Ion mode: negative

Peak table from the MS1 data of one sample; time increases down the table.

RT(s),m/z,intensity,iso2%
787,199.852,2.6e1,-
787,125.873,1.4e1,-
787,477.198,4.1e0,-
788,170.838,2.4e1,-
788,128.934,6.1e0,-
788,155.861,3.0e0,-
789,117.929,3.9e1,-
789,114.939,2.4e1,-
789,206.975,1.1e1,-
789,118.996,6.5e0,-
789,325.183,1.3e1,-
790,137.007,3.0e1,-
790,200.859,1.4e1,-
790,120.903,4.1e0,-
790,134.895,4.3e1,-
791,125.929,2.2e1,-
791,183.014,1.2e1,-
792,113.925,1.2e1,-
792,112.987,1.1e1,-
792,162.975,7.1e0,-
793,118.906,9.1e0,-
793,102.944,2.1e1,-
793,206.972,1.1e1,-
793,406.274,8.1e0,-
794,118.941,1.0e1,-
794,134.988,7.1e0,-
794,132.867,5.9e0,-
794,146.938,8.1e0,-
795,405.269,1.9e1,-
795,163.869,7.1e0,-
796,173.871,1.0e1,-
797,134.891,3.6e1,-
797,486.290,2.4e1,-
797,162.987,6.1e0,-
797,103.920,5.5e0,-
798,201.860,7.1e0,-
798,183.019,1.1e1,-
798,123.910,5.9e0,-
799,325.184,1.7e1,-
799,118.932,9.4e0,-
799,713.168,9.1e0,-
799,137.007,2.6e1,-
799,174.872,1.7e1,-
800,309.176,2.1e1,-
800,197.810,8.3e0,-
800,125.929,1.8e1,-
800,210.824,6.1e0,-
801,296.793,6.1e0,-
801,118.992,5.1e0,-
801,132.902,4.1e0,-
801,137.010,2.4e1,-
801,199.856,2.3e1,-
801,173.868,1.1e1,-
801,197.855,9.9e0,-
801,172.869,9.1e0,-
802,405.269,2.4e1,-
802,144.925,2.2e1,-
802,159.872,9.1e0,-
802,145.930,7.1e0,-
802,263.163,1.1e1,-
803,309.175,1.5e1,-
803,101.935,1.2e1,-
804,189.856,8.1e0,-
804,171.879,4.1e0,-
804,162.838,1.0e1,-
805,823.518,1.1e1,-
805,118.897,9.1e0,-
805,146.940,7.2e0,-
805,184.872,5.4e0,-
806,168.837,1.5e1,-
806,325.191,1.5e1,-
806,316.875,4.1e0,-
806,114.934,1.1e1,-
807,172.834,1.7e1,-
807,465.335,6.1e0,-
807,117.929,3.7e1,-
808,125.875,7.3e0,-
808,183.859,7.1e0,-
808,135.898,7.1e0,-
808,125.928,1.7e1,-
808,128.931,8.3e0,-
808,637.140,8.1e0,-
808,155.869,5.7e0,-
809,210.823,7.1e0,-
809,183.010,6.1e0,-
809,311.171,3.2e1,-
809,272.795,8.1e0,-
809,123.904,7.2e0,-
809,283.781,3.0e0,-
810,176.855,8.3e0,-
810,715.166,4.1e0,-
811,200.856,1.8e1,-
811,213.867,9.1e0,-
811,201.853,5.1e0,-
811,405.281,2.4e1,-
811,216.857,1.5e1,-
811,102.945,1.4e1,-
811,263.167,1.1e1,-
813,199.851,3.0e1,-
813,405.269,2.4e1,-
814,128.934,7.1e0,-
814,117.931,3.9e1,-
814,136.894,2.1e1,-
814,168.839,1.9e1,-
814,637.262,8.1e0,-
814,759.496,5.1e0,-
815,114.932,1.5e1,-
815,174.830,1.1e1,-
815,518.968,8.1e0,-
816,135.898,8.1e0,-
816,199.856,2.4e1,-
816,127.875,8.1e0,-
816,208.830,6.1e0,-
817,117.927,3.0e1,-
817,210.831,6.1e0,-
817,125.875,1.2e1,-
817,183.019,8.7e0,-
818,114.934,2.1e1,-
818,325.190,1.9e1,-
818,737.421,4.5e1,-
818,160.848,1.3e1,-
819,137.008,2.3e1,-
819,344.870,1.1e1,-
820,118.923,1.5e1,-
820,311.169,1.7e1,-
820,162.836,7.5e0,-
820,186.879,7.1e0,-
821,117.930,4.1e1,-
821,200.857,2.0e1,-
821,405.274,2.4e1,-
821,293.185,1.1e1,-
822,170.839,2.7e1,-
822,113.933,1.1e1,-
822,429.798,9.1e0,-
822,118.928,1.4e1,-
822,153.871,6.1e0,-
822,785.470,4.1e0,-
823,168.839,2.0e1,-
823,234.823,7.1e0,-
823,691.443,5.1e0,-
823,156.872,3.0e0,-
823,102.943,1.5e1,-
823,215.857,6.1e0,-
824,134.896,4.9e1,-
824,170.834,2.8e1,-
824,738.410,2.1e1,-
824,485.281,4.4e1,-
824,101.932,1.7e1,-
824,344.859,8.5e0,-
824,809.521,7.1e0,-
824,178.858,6.9e0,-
824,214.862,5.1e0,-
825,173.867,9.8e0,-
825,353.200,1.5e1,-
825,483.268,7.1e0,-
825,138.881,6.1e0,-
826,738.418,1.7e1,-
826,195.810,1.2e1,-
826,118.904,7.6e0,-
827,485.291,3.9e1,-
827,144.923,1.9e1,-
827,200.856,2.2e1,-
827,218.827,7.1e0,-
828,192.830,3.0e0,-
828,127.868,6.6e0,-
828,155.868,3.0e0,-
829,170.839,2.1e1,-
829,128.931,1.2e1,-
829,104.928,5.1e0,-
829,214.868,5.1e0,-
830,325.188,2.0e1,-
830,112.984,1.4e1,-
830,217.865,8.1e0,-
831,102.947,1.9e1,-
831,406.261,6.3e0,-
831,605.269,6.1e0,-
831,309.163,5.1e0,-
831,134.895,4.6e1,-
832,136.894,2.2e1,-
832,737.407,3.9e1,-
832,118.936,1.7e1,-
832,197.807,1.0e1,-
833,144.925,1.8e1,-
833,353.200,1.7e1,-
834,184.867,1.0e1,-
834,477.198,8.4e0,-
835,199.850,2.7e1,-
835,637.172,8.1e0,-
835,144.882,3.0e0,-
835,898.453,3.0e0,-
835,325.191,2.8e1,-
835,113.923,9.1e0,-
835,429.808,4.1e0,-
836,405.268,2.2e1,-
836,132.870,7.1e0,-
836,465.319,7.0e0,-
836,123.912,3.0e0,-
836,172.832,2.5e1,-
836,136.888,2.3e1,-
837,101.928,1.5e1,-
837,141.925,5.0e0,-
837,183.015,1.0e1,-
838,182.855,7.1e0,-
838,406.281,7.1e0,-
838,210.825,1.0e1,-
838,129.943,6.1e0,-
839,777.484,1.4e1,-
839,163.868,5.9e0,-
839,136.894,2.3e1,-
839,170.840,2.2e1,-
839,113.926,1.5e1,-
839,162.840,7.1e0,-
840,160.847,8.1e0,-
840,421.222,6.1e0,-
841,134.894,5.3e1,-
841,189.858,8.1e0,-
842,125.929,2.9e1,-
842,293.176,1.6e1,-
842,102.934,1.2e1,-
842,496.733,5.1e0,-
842,135.897,9.1e0,-
842,714.177,8.1e0,-
843,174.867,2.9e1,-
843,144.923,2.2e1,-
843,136.898,1.8e1,-
843,172.829,1.5e1,-
843,125.898,8.6e0,-
843,199.796,6.1e0,-
843,183.855,5.9e0,-
844,114.936,2.4e1,-
844,102.951,1.0e1,-
844,925.224,6.1e0,-
845,118.905,1.3e1,-
846,168.838,1.5e1,-
846,155.865,6.1e0,-
847,137.007,2.0e1,-
847,326.194,1.0e1,-
847,170.831,2.2e1,-
848,102.938,2.2e1,-
848,447.253,1.1e1,-
848,967.548,9.1e0,-
848,840.493,9.1e0,-
849,793.475,2.9e1,-
849,270.867,1.0e1,-
849,283.789,6.1e0,-
850,118.898,9.1e0,-
850,134.898,4.4e1,-
850,208.826,1.8e1,-
850,161.863,7.1e0,-
851,137.010,1.8e1,-
851,778.480,1.4e1,-
852,128.932,9.1e0,-
852,406.266,6.1e0,-
853,311.167,7.1e0,-
853,405.279,2.4e1,-
853,793.470,2.3e1,-
853,353.202,1.3e1,-
854,136.893,3.2e1,-
854,823.493,2.6e1,-
854,829.435,1.0e1,-
855,144.924,3.1e1,-
855,172.829,2.2e1,-
856,201.861,7.1e0,-
856,135.897,5.3e0,-
856,485.283,3.4e1,-
856,713.166,1.4e1,-
856,293.178,1.4e1,-
856,173.870,7.1e0,-
857,174.866,1.9e1,-
857,447.250,1.2e1,-
857,112.985,1.4e1,-
857,160.843,8.1e0,-
858,421.232,2.1e1,-
858,776.473,1.3e1,-
858,777.483,2.9e1,-
858,118.930,1.8e1,-
858,168.837,1.7e1,-
859,216.858,1.5e1,-
859,183.859,8.1e0,-
859,172.827,1.7e1,-
860,325.190,4.6e1,-
860,174.832,1.3e1,-
861,272.795,1.1e1,-
861,125.930,2.8e1,-
861,199.852,2.7e1,-
862,405.268,3.2e1,-
862,200.859,3.0e1,-
862,713.179,1.3e1,-
862,494.100,7.1e0,-
862,170.833,1.7e1,-
862,168.840,1.4e1,-
862,983.559,1.3e1,-
862,162.837,4.1e0,-
863,794.479,1.1e1,-
864,201.861,8.7e0,-
864,276.793,6.1e0,-
864,101.928,2.2e1,-
864,411.262,6.6e0,-
864,241.793,6.1e0,-
865,137.011,1.4e1,-
865,775.475,1.8e1,-
866,447.263,1.7e1,-
866,118.931,9.5e0,-
866,368.982,5.1e0,-
866,778.503,1.0e1,-
867,176.862,9.4e0,-
867,172.879,8.1e0,-
867,132.900,4.1e0,-
867,485.286,2.7e1,-
867,293.178,2.0e1,-
867,114.937,1.9e1,-
867,172.833,1.9e1,-
867,308.752,8.7e0,-
868,200.857,3.3e1,-
868,198.866,5.7e0,-
869,168.838,1.4e1,-
870,199.855,4.3e1,-
870,329.122,6.1e0,-
871,170.832,1.7e1,-
871,274.786,8.6e0,-
871,779.491,8.4e0,-
872,293.181,1.3e1,-
872,104.929,5.1e0,-
872,101.932,1.9e1,-
872,713.193,1.8e1,-
872,142.935,1.0e1,-
872,283.792,6.1e0,-
873,136.895,2.4e1,-
873,118.903,1.0e1,-
873,118.927,1.5e1,-
874,172.838,2.1e1,-
874,300.883,6.1e0,-
874,486.299,1.2e1,-
874,210.821,8.1e0,-
875,821.448,2.2e1,-
876,144.925,3.1e1,-
876,825.500,7.1e0,-
877,125.930,3.2e1,-
877,118.932,1.4e1,-
877,871.435,5.1e0,-
877,421.225,1.8e1,-
878,655.432,2.9e1,-
878,113.927,2.3e1,-
878,409.242,1.7e1,-
878,656.423,1.4e1,-
878,201.853,1.1e1,-
878,123.907,1.1e1,-
878,136.888,2.3e1,-
879,200.857,4.2e1,-
879,137.010,1.5e1,-
879,655.421,2.9e1,-
879,170.836,2.0e1,-
879,822.474,1.7e1,-
880,821.482,3.1e1,-
880,409.254,2.0e1,-
880,823.461,1.3e1,-
880,422.234,5.1e0,-
880,405.273,5.2e1,-
880,776.461,8.1e0,-
881,325.189,4.8e1,-
881,168.842,1.2e1,-
881,189.858,1.1e1,-
881,457.312,8.1e0,-
881,132.866,8.1e0,-
882,775.464,1.2e1,-
882,216.859,1.7e1,-
882,822.484,1.4e1,-
882,310.750,9.1e0,-
883,135.893,8.1e0,-
883,158.939,5.1e0,-
883,714.180,9.1e0,-
884,199.851,5.2e1,-
884,184.850,7.1e0,-
884,777.486,1.9e1,-
884,153.879,9.1e0,-
884,180.859,8.3e0,-
884,605.629,5.1e0,-
885,102.935,2.0e1,-
885,125.899,1.1e1,-
885,118.932,9.6e0,-
885,1011.538,8.0e0,-
885,1003.291,5.1e0,-
886,765.444,3.4e1,-
887,311.165,6.1e0,-
887,136.895,3.4e1,-
887,137.008,1.6e1,-
887,170.837,1.2e1,-
887,695.541,1.0e1,-
888,200.858,4.8e1,-
888,174.862,3.0e1,-
888,118.902,1.1e1,-
888,123.909,1.3e1,-
889,118.929,1.7e1,-
889,135.904,9.6e0,-
889,132.869,6.1e0,-
889,869.471,5.1e0,-
889,172.831,1.8e1,-
889,208.830,1.5e1,-
890,293.186,4.1e1,-
890,421.233,2.2e1,-
